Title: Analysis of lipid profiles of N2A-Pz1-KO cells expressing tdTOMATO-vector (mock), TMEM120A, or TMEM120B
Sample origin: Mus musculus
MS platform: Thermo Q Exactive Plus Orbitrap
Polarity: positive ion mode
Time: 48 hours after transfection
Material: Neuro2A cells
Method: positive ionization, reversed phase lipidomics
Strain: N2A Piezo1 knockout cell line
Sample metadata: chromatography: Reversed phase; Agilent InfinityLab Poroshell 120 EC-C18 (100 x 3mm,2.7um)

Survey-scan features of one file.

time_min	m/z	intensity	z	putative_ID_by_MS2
11.83	458.4199	6.6e6	1
11.83	388.3417	4.8e6	1	C22H42O4 [M+NH4]+
11.85	325.3097	3.2e6	1	C21H41O2+
11.85	393.2968	3.1e6	1
11.85	416.3729	2.3e6	1
11.86	298.3100	7.3e6	1	C19H40NO+
11.92	678.9029	7.3e6	2
11.96	762.5271	4.5e6	1
11.99	577.3636	2.4e6	2
12.00	1153.7199	1.9e6	1
12.03	367.3178	2.0e7	1
12.03	345.3359	1.7e7	1	MG O-18:0, C21H44O3 [M+H]+
12.03	362.3624	1.5e7	1	C21H48NO3+
12.03	360.2894	2.6e6	1
12.03	606.4488	1.7e6	1	LPC 24:1, C32H64NO7P [M+H]+
12.10	336.2894	4.1e6	1	C21H38NO2+
12.18	540.4255	8.8e6	1
12.18	383.3990	5.6e6	1
12.18	312.2893	2.8e6	1	C19H38NO2+
12.20	722.5322	4.1e6	1
12.20	675.6754	3.0e6	1
12.20	312.3256	2.6e6	1	C20H42NO+
12.20	774.2801	2.5e6	1
12.21	338.3413	6.2e7	1
12.21	360.3232	2.1e7	1
12.27	465.3182	4.3e6	1	C25H46NaO6+
12.28	460.3628	1.4e7	1
12.29	362.3048	2.7e6	1
12.29	488.3941	1.9e6	1
12.29	934.6394	1.8e6	1
12.34	441.2970	3.0e6	1
12.42	876.5587	2.7e6	1
12.42	692.9184	2.2e6	2
12.42	350.3024	2.0e6	1
12.43	328.3205	1.6e7	1	C20H42NO2+
12.43	852.5586	2.6e6	1	PI 34:2, C43H79O13P [M+NH4]+
12.46	506.4200	8.9e6	1
12.46	764.5425	6.0e6	-
12.46	520.4356	5.1e6	1
12.48	420.3183	6.0e6	1
12.48	882.5691	2.4e6	-
12.50	902.5742	1.1e7	1	PI 38:5, C47H81O13P [M+NH4]+
12.50	625.5183	3.1e6	1
12.52	419.3150	2.0e7	-
12.52	675.5427	7.5e6	1	SM 32:1;O2, C37H75N2O6P [M+H]+
12.52	907.5295	3.1e6	1
12.52	765.5460	2.7e6	-
12.55	464.3730	2.7e6	-	C28H50NO4+
12.55	640.5867	1.7e6	-
12.56	759.5865	5.3e6	1
12.56	594.4722	3.4e6	1
12.56	570.5467	3.0e6	1
12.56	397.3823	1.8e6	1
12.57	780.5374	6.7e6	1
12.59	678.5059	5.0e7	1	C36H72NO8P [M+H]+
12.59	700.4878	4.3e6	1	C36H72NNaO8P+
12.59	353.3408	1.7e6	1	C23H45O2+
12.60	339.2889	3.8e6	1	C21H39O3+
12.62	608.4642	7.1e6	1	LPC 24:0, C32H66NO7P [M+H]+
12.62	797.5291	2.5e6	1
12.64	792.5739	6.9e6	1
12.64	775.5474	4.3e6	1
12.64	522.5966	2.4e6	1
12.64	757.5367	1.9e6	1
12.66	666.6024	2.6e6	1
12.66	878.5744	2.1e6	1	PI 36:3, C45H81O13P [M+NH4]+
12.69	702.5616	7.4e6	1
12.70	854.5740	5.8e6	1	PI 34:1, C43H81O13P [M+NH4]+
12.70	859.5295	1.9e6	1
12.71	342.3361	2.6e6	1
12.74	701.5581	1.7e7	-	C39H78N2O6P+
12.76	806.5530	3.1e6	1	C42H81NO11P+
12.76	340.3568	2.7e6	-
12.78	577.5183	7.4e6	1	C37H69O4+
12.78	885.5451	5.2e6	1
12.78	726.5031	2.8e6	1	C38H74NNaO8P+
12.80	704.5213	6.9e7	1	PC 30:1, C38H74NO8P [M+H]+
12.80	880.5897	2.4e7	1	PI 36:2, C45H83O13P [M+NH4]+
12.80	766.5580	1.1e7	1	PG 34:1, C40H77O10P [M+NH4]+
12.80	863.5632	8.6e6	1
12.80	750.5631	2.5e6	1
12.80	749.5317	2.3e6	1
12.80	784.5088	1.8e6	1
12.81	762.5268	1.9e7	1	PS 34:1, C40H76NO10P [M+H]+
12.81	603.5339	1.2e7	1	C39H72O5 [M+H-H2O]+
12.81	689.5582	1.1e7	1
12.81	692.6178	1.7e6	1
12.84	801.5966	2.7e6	1
12.84	928.5895	1.7e6	1
12.85	904.5896	4.2e7	1
12.85	627.5338	1.4e7	1
12.85	887.5634	1.3e7	1
12.85	429.3721	9.5e6	1	C29H49O2+
12.87	692.5217	6.0e6	1	PC 29:0, C37H74NO8P [M+H]+
12.87	909.5448	5.5e6	1
12.87	706.9337	2.2e6	2
12.87	778.5369	2.0e6	1	PC 36:6, C44H76NO8P [M+H]+
12.91	240.2681	9.8e6	1	C16H34N+
12.91	754.5371	6.0e6	1
12.91	568.4565	5.7e6	1
12.91	554.4409	2.8e6	1
12.92	730.5369	3.9e7	1	C40H77NO8P+
12.92	836.5423	1.6e7	1	PS 40:6, C46H78NO10P [M+H]+
12.92	668.6179	4.0e6	1
12.92	664.5267	4.0e6	1	PC O-28:0, C36H74NO7P [M+H]+
12.94	788.5424	1.0e7	1	PS 36:2, C42H78NO10P [M+H]+
12.94	638.6073	2.9e6	1
12.94	930.6055	2.9e6	-
12.95	569.5609	7.1e6	1
12.96	812.5425	5.4e6	1
12.96	732.5433	4.2e6	-
12.98	809.5719	1.2e7	-
13.02	534.4512	3.8e6	1
13.02	748.5475	2.4e6	1
13.02	548.4668	2.4e6	1
13.02	804.5526	1.7e6	1
13.03	838.5581	1.2e7	-
13.03	447.3463	9.8e6	1
13.03	718.5367	7.7e6	-
13.06	725.5553	7.4e6	1
13.06	550.6279	4.8e6	1
13.06	266.2837	3.8e6	1	C18H36N+
13.07	703.5742	2.0e8	1
13.07	808.5686	2.7e7	-
13.07	810.5750	3.5e6	1
13.07	719.5401	3.4e6	1
13.07	694.6339	2.7e6	1
13.09	839.5615	6.4e6	-
13.09	873.5839	2.1e6	1
13.10	906.6052	1.7e7	1	PI 38:3, C47H85O13P [M+NH4]+
13.12	629.5496	7.0e6	1
13.12	889.5791	5.7e6	1
13.12	690.5427	3.0e6	-	PC O-30:1, C38H76NO7P [M+H]+
13.13	706.5370	2.6e8	1	PC 30:0, C38H76NO8P [M+H]+
13.13	882.6053	1.3e7	1	PI 36:1, C45H85O13P [M+NH4]+
13.13	728.5188	8.7e6	1
13.13	1412.0671	7.7e6	1
13.13	865.5786	7.3e6	1
13.13	1409.1039	2.6e6	1
13.13	911.5609	2.0e6	1
13.14	766.5942	1.6e7	1
13.14	834.5842	6.6e6	1
13.14	814.5584	5.0e6	1
13.14	745.5558	2.0e6	-
13.17	738.6452	2.3e7	1
13.17	756.5527	1.0e7	1	PC 34:3, C42H78NO8P [M+H]+
13.17	605.5496	9.7e6	-	C39H74O5 [M+H-H2O]+
13.19	744.5525	3.9e6	-	C41H79NO8P+
13.19	700.5716	2.8e6	1	HexCer 34:1;O2, C40H77NO8 [M+H]+
13.20	636.4952	2.3e6	1
13.20	932.6211	1.7e6	1
13.21	790.5579	4.8e7	1
13.21	729.5898	6.3e6	1
13.21	606.5529	4.6e6	-
13.23	1438.0827	1.2e7	1
13.23	738.5051	2.1e6	-
13.24	794.5890	1.0e7	1
13.25	742.5366	1.8e6	-
13.27	840.5741	5.3e6	1
13.28	732.5528	4.8e8	1
13.28	1464.0983	1.9e7	1
13.28	754.5343	1.4e7	-
13.28	720.9500	2.7e6	2
13.30	908.6211	1.2e7	1	PI 38:2, C47H87O13P [M+NH4]+
13.30	792.6098	9.8e6	1
13.30	631.5653	5.6e6	1
13.30	891.5946	4.1e6	1
13.30	743.5424	2.5e6	2
13.30	705.5904	2.4e6	1
13.30	716.5579	1.9e6	-
13.31	717.5900	2.8e6	1
13.32	755.5378	6.3e6	-
13.34	732.2700	4.3e7	1
13.34	749.2958	1.5e7	1
13.34	806.5679	1.2e7	1	PC 38:6, C46H80NO8P [M+H]+
13.34	754.2512	5.9e6	-
13.34	696.6492	2.3e6	1
13.35	666.6385	2.3e6	1
13.36	1490.1140	1.1e7	1
13.36	816.5738	5.5e6	1	PS 38:2, C44H82NO10P [M+H]+
13.36	733.9569	2.5e6	2
13.36	536.5032	2.3e6	-
13.36	1514.1139	1.9e6	1
13.38	784.5736	3.7e6	-
13.39	690.5061	7.5e6	1
13.39	792.3267	2.3e6	-
13.42	536.1649	2.3e6	1
13.42	1424.1036	2.0e6	1
13.42	755.2546	1.9e6	1
13.43	720.5534	1.1e7	1	PC 31:0, C39H78NO8P [M+H]+
13.43	780.5503	8.5e6	1	C42H80NNaO8P+
13.43	714.5401	2.3e6	1
13.44	758.5681	2.4e8	1	C42H81NO8P+
13.44	782.5681	3.9e7	1
13.44	764.5209	7.0e6	1
13.44	1516.1291	4.9e6	1
13.44	1511.1737	3.5e6	1
13.44	1485.1583	2.9e6	1
13.46	753.6122	1.0e8	1
13.46	692.5580	6.6e7	1	PC O-30:0, C38H78NO7P [M+H]+
13.46	240.2681	3.4e7	1	C16H34N+
13.46	832.5838	8.2e6	1	C48H82NO8P [M+H]+
13.46	752.6062	6.8e6	-
13.46	818.6257	3.5e6	1
13.46	775.5939	3.5e6	1
13.46	766.5728	2.6e6	1
13.46	820.6051	2.2e6	1
13.46	1540.1285	2.2e6	1
13.47	241.2521	8.0e6	1	C16H33O+
13.47	283.2990	3.0e6	1
13.47	1566.1442	1.8e6	-
13.48	716.5219	1.3e7	1
13.50	808.5839	4.0e7	1
13.50	369.3511	4.8e6	1
13.50	742.5740	2.2e6	1
13.51	746.5685	4.1e7	1
13.51	740.5216	1.5e7	1
13.51	836.5999	1.3e7	1
13.51	660.3073	4.3e6	1
13.51	776.5788	3.2e6	1
13.51	1450.1196	2.8e6	1
13.51	1476.1344	2.7e6	1
13.51	1543.1477	1.9e6	-
13.51	677.3339	1.8e6	-
13.53	784.5838	6.2e7	1
13.53	790.5371	8.1e6	1
13.54	711.5660	2.2e6	1
13.55	731.6055	2.5e7	1	SM 36:1;O2, C41H83N2O6P [M+H]+
13.55	267.2678	3.2e6	1
13.55	774.5902	2.3e6	-
13.55	746.2851	2.2e6	1
13.57	718.5738	1.4e8	1	PC O-32:1, C40H80NO7P [M+H]+
13.57	766.5367	2.3e7	1
13.57	832.2626	2.1e7	1
13.57	266.2838	1.0e7	1	C18H36N+
13.57	849.2893	9.5e6	1
13.57	787.5934	1.7e6	-
13.57	249.2573	1.7e6	1
13.58	1468.1292	4.4e6	1
13.58	740.5553	4.1e6	1
13.58	854.2447	3.2e6	1
13.58	1493.1325	2.7e6	-
13.58	1487.1734	2.0e6	1
13.58	1466.1120	1.7e6	1
13.59	734.5685	2.6e8	1
13.59	794.6254	6.7e7	1
13.59	772.5836	1.9e7	1	C43H82NO8P [M+H]+
13.59	756.5507	7.9e6	1
13.59	834.5997	7.1e6	1
13.59	1452.1346	5.0e6	1
13.59	733.6115	2.6e6	1
13.61	268.2994	6.6e6	1
13.61	818.5894	4.9e6	1
13.61	792.5887	4.2e6	1
13.61	734.9656	3.5e6	2
13.61	816.6075	3.4e6	1
13.62	1518.1444	3.6e6	1
13.62	1513.1919	2.2e6	1
13.65	1494.1450	1.6e7	1
13.65	1478.1504	8.1e6	1
13.65	1544.1600	3.3e6	1
13.65	676.5265	2.2e6	1
13.65	743.5415	2.2e6	-
13.66	1504.1663	4.6e6	1
13.66	1554.2041	3.0e6	1
13.66	706.5733	2.9e6	1
13.66	1526.1126	1.8e6	1
13.67	1520.1609	4.8e7	1
13.67	768.5884	1.3e7	1	PC O-36:4, C44H82NO7P [M+H]+
13.67	771.5740	3.5e6	2
13.67	761.5509	3.0e6	-
13.67	844.6050	2.4e6	1
13.67	761.6160	1.7e6	-
13.69	760.5841	9.4e8	1	PC 34:1, C42H82NO8P [M+H]+
13.69	744.5895	4.1e7	1
13.69	820.6411	2.4e7	1
13.69	742.5380	4.8e6	-
13.69	757.6214	4.7e6	1
13.69	520.5083	2.6e6	1
13.70	750.5435	3.1e6	-
13.71	538.5189	1.1e7	1	Cer 34:1;O2, C34H67NO3 [M+H]+
13.71	530.4775	2.2e6	1
13.73	861.7042	5.7e6	1
13.73	847.6889	2.8e6	1
13.73	798.5987	1.9e6	1
13.73	760.6306	1.8e6	1
13.74	732.5897	8.3e6	-	C41H82NO7P [M+H]+
13.74	610.1835	3.9e6	1
13.74	1194.8168	3.2e6	1
13.74	1521.6015	3.0e6	-
13.75	794.6046	8.2e6	1	C46H84NO7P [M+H]+
13.75	760.2656	3.8e6	1
13.75	760.2732	3.7e6	1
13.75	1478.1120	2.4e6	1
13.75	1530.1824	1.8e6	1
13.76	1546.1767	2.4e7	1
13.76	726.5428	6.4e6	1
13.76	1570.1751	1.8e6	-
13.78	760.3013	6.0e8	1
13.78	777.3270	3.0e8	1
13.78	820.3581	2.4e7	1
13.78	1519.5947	1.4e7	1
13.78	783.2857	1.3e7	1
13.78	733.5929	3.5e6	1
13.78	1541.5768	3.3e6	-
13.78	805.3588	3.0e6	1
13.79	748.5855	5.6e6	1
13.79	846.6568	4.0e6	1
13.79	702.5431	2.2e6	1
13.80	786.5992	3.8e8	1	C44H85NO8P+
13.80	718.5378	2.6e7	1
13.80	810.5998	2.1e7	1	PC 38:4, C46H84NO8P [M+H]+
13.80	1572.1922	7.6e6	1
13.82	887.7197	2.7e6	1
13.82	932.2568	2.6e6	1
13.82	822.6200	2.3e6	1
13.82	798.2556	1.8e6	-
13.83	782.2823	3.9e7	-
13.83	1504.1272	3.0e6	1
13.83	786.5614	2.5e6	1
13.83	1542.5802	2.0e6	-
13.83	786.5693	1.9e6	1
13.83	780.3369	1.8e6	-
13.84	792.5524	1.8e7	1
13.84	1480.1658	5.7e6	1
13.84	1528.1285	1.9e6	-
13.86	770.6052	1.2e7	1
13.86	836.6157	8.6e6	1
13.86	758.6056	3.2e6	-
13.86	742.5721	3.1e6	1
13.86	240.2682	1.7e6	-
13.87	720.5896	1.4e8	1	PC O-32:0, C40H82NO7P [M+H]+
13.87	744.5536	3.4e7	1
13.87	752.5613	5.4e6	-
13.87	1554.1427	2.1e6	1
13.88	774.5998	2.4e7	1
13.90	768.5529	4.3e7	1
13.90	1506.1822	7.6e6	1
13.91	788.3316	3.3e6	-
13.91	753.5615	2.4e6	1
13.91	556.4932	2.1e6	1
13.91	759.6095	1.7e6	-
13.91	537.5350	1.7e6	1
13.92	1532.1981	7.2e6	1
13.92	1514.1496	1.7e6	1
13.94	1619.5882	3.9e6	1
13.95	1466.1873	4.3e6	1
13.96	746.6053	4.0e8	1
13.96	860.2941	1.7e8	1
13.96	877.3208	9.4e7	1
13.96	812.6157	2.5e7	1	PC 38:3, C46H86NO8P [M+H]+
13.96	882.2760	1.5e7	1
13.96	794.5687	1.3e7	1
13.96	800.6151	1.1e7	1	C45H86NO8P [M+H]+
13.96	768.5867	1.1e7	-
13.96	920.3518	8.4e6	1
13.96	1492.2031	8.3e6	1
13.96	728.5585	3.2e6	1
13.96	1719.5819	2.8e6	1
13.96	847.6242	2.3e6	-
13.96	847.7259	1.7e6	1
13.98	759.6367	1.3e7	1	SM 38:1;O2, C43H87N2O6P [M+H]+
13.98	525.5350	1.2e7	1
13.99	1518.2189	3.3e6	1
13.99	1558.2129	1.9e6	1
14.00	823.6604	8.9e6	-
14.00	820.6203	1.9e6	1
14.02	762.6001	6.6e7	1	PC 34:0, C42H84NO8P [M+H]+
14.02	1508.1938	4.9e6	1
14.02	846.6210	4.4e6	-
14.03	268.2994	1.4e7	1	C18H38N+
14.03	684.2023	1.7e6	1
14.04	772.6205	1.0e8	1	PC O-36:2, C44H86NO7P [M+H]+
14.04	822.6569	1.8e7	-
14.04	704.5582	1.6e7	1
14.04	1534.2134	1.3e7	1
14.04	788.6527	2.7e6	-
14.04	824.6635	2.3e6	-
14.06	790.6214	6.5e7	-
14.06	796.6202	7.9e6	1
14.06	785.6524	7.4e6	1	SM 40:2;O2, C45H89N2O6P [M+H]+
14.06	1560.2293	5.8e6	1
14.06	269.2835	4.9e6	1
14.06	734.6052	3.5e6	1
14.06	1549.1945	3.3e6	1
14.06	685.4348	2.8e6	-
14.06	1579.2336	2.8e6	1
14.06	1574.2075	2.6e6	1
14.06	311.3303	2.3e6	1
14.08	848.6727	6.1e6	-
14.08	767.5831	1.8e6	-
14.10	788.6153	4.8e8	1	C44H87NO8P+
14.10	663.4529	9.3e7	1
14.10	1576.2233	1.3e7	1
14.11	764.5733	5.6e7	1
14.11	750.5577	3.5e7	1
14.11	680.4794	2.5e7	1
14.11	791.6244	1.3e7	-
14.11	838.6315	4.8e6	1
14.11	708.5108	3.7e6	-
